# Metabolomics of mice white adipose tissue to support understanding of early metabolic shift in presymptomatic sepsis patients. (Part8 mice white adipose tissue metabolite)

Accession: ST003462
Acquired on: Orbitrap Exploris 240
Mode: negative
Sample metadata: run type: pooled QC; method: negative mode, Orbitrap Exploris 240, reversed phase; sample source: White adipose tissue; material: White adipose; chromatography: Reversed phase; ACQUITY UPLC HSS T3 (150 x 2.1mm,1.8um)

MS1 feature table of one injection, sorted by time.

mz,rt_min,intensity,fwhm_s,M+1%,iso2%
377.898,2.11,1.1e5,5,19,28
420.916,2.11,1.1e5,4,30,-
227.937,2.11,9.1e4,4,-,-
392.885,2.11,6.2e4,4,-,-
464.943,2.11,5.7e4,4,-,-
173.962,2.11,5.0e4,3,-,-
143.952,2.11,4.6e4,5,-,-
535.830,2.11,4.6e4,4,51,-
410.887,2.11,4.4e4,4,-,-
411.895,2.11,4.2e4,3,-,-
183.947,2.11,4.0e4,4,-,-
336.880,2.11,3.7e4,7,-,-
213.889,2.12,1.5e5,8,-,-
223.918,2.12,1.4e5,8,-,-
261.910,2.12,1.2e5,7,-,-
258.909,2.12,1.1e5,6,-,-
215.886,2.12,1.0e5,8,-,-
179.928,2.12,5.8e4,9,-,-
225.915,2.12,4.7e4,7,-,-
189.957,2.12,4.7e4,7,-,-
537.809,2.12,4.0e4,7,-,-
232.914,2.12,3.7e4,6,-,-
273.901,2.12,3.4e4,6,-,-
256.911,2.13,2.0e5,7,-,-
233.947,2.13,1.3e5,7,-,-
334.880,2.13,1.2e5,7,-,-
367.869,2.13,7.7e4,5,-,-
204.993,2.13,4.8e4,6,-,-
216.919,2.13,4.3e4,6,-,-
422.896,2.13,3.9e4,4,-,-
215.920,2.13,3.4e4,6,-,-
212.921,2.13,3.3e4,6,-,-
324.851,2.14,3.9e4,7,-,-
342.887,2.14,3.7e4,6,-,-
379.877,2.15,1.0e5,6,-,-
369.848,2.15,8.4e4,6,-,-
98.907,2.15,6.0e4,21,-,-
244.130,2.17,8.7e4,4,-,-
228.960,2.17,4.2e4,25,-,-
217.119,2.20,6.5e4,5,-,-
315.864,2.24,3.7e4,17,-,-
213.873,2.25,7.2e4,16,-,-
146.935,2.28,3.2e4,18,-,-
191.020,2.30,5.4e4,7,-,-
159.887,2.32,3.1e4,19,-,-
292.966,2.33,1.2e5,4,-,-
293.974,2.33,7.5e4,4,-,-
148.044,2.33,6.9e4,4,-,-
334.838,2.33,5.7e4,47,-,-
116.929,2.34,1.7e5,81,-,-
133.907,2.35,7.0e4,18,-,-
242.888,2.35,3.5e4,17,-,-
223.839,2.35,3.4e4,17,-,-
461.795,2.37,3.7e4,109,-,-
463.793,2.39,4.4e4,17,-,-
134.988,2.43,9.8e4,57,-,-
147.030,2.44,4.5e4,5,-,-
316.801,2.44,3.1e4,15,-,-
344.866,2.45,7.3e4,137,-,-
153.900,2.45,6.5e4,8,-,-
193.877,2.45,5.6e4,8,-,-
163.929,2.45,3.7e4,15,-,-
183.848,2.46,7.3e4,9,-,-
189.858,2.46,5.9e4,10,-,-
238.858,2.46,5.2e4,8,-,-
210.950,2.46,4.3e4,27,-,-
240.855,2.46,3.5e4,7,-,-
111.020,2.47,1.4e5,2,-,-
359.996,2.47,1.2e5,5,16,22
505.926,2.47,4.2e4,5,-,-
358.988,2.49,7.4e4,4,-,-
221.842,2.51,1.3e5,111,-,-
267.848,2.52,3.4e4,110,-,-
257.819,2.54,6.5e4,105,-,-
213.873,2.55,8.9e4,89,-,-
197.808,2.55,7.9e4,46,-,-
195.811,2.55,5.9e4,10,-,-
228.846,2.55,5.2e4,90,-,-
199.805,2.55,3.6e4,32,-,-
187.874,2.57,1.5e5,90,-,-
123.902,2.57,1.4e5,16,-,-
129.936,2.57,1.2e5,7,-,-
143.884,2.57,7.1e4,78,-,-
116.928,2.59,1.8e5,7,-,-
165.844,2.59,5.0e4,50,-,-
218.939,2.61,3.2e4,5,-,-
262.929,2.62,1.4e5,5,-,-
272.958,2.62,9.1e4,5,-,-
254.897,2.62,5.2e4,5,-,-
228.968,2.62,4.6e4,5,-,-
217.931,2.62,4.0e4,4,-,-
264.926,2.62,3.9e4,5,-,-
288.877,2.62,3.3e4,5,-,-
373.890,2.62,3.2e4,4,-,-
252.900,2.64,8.8e4,5,-,-
148.879,2.69,7.0e4,91,-,-
133.907,2.70,8.0e4,18,-,-
265.851,2.70,5.2e4,111,-,-
258.182,2.71,3.9e4,5,-,-
246.965,2.75,3.3e4,110,-,-
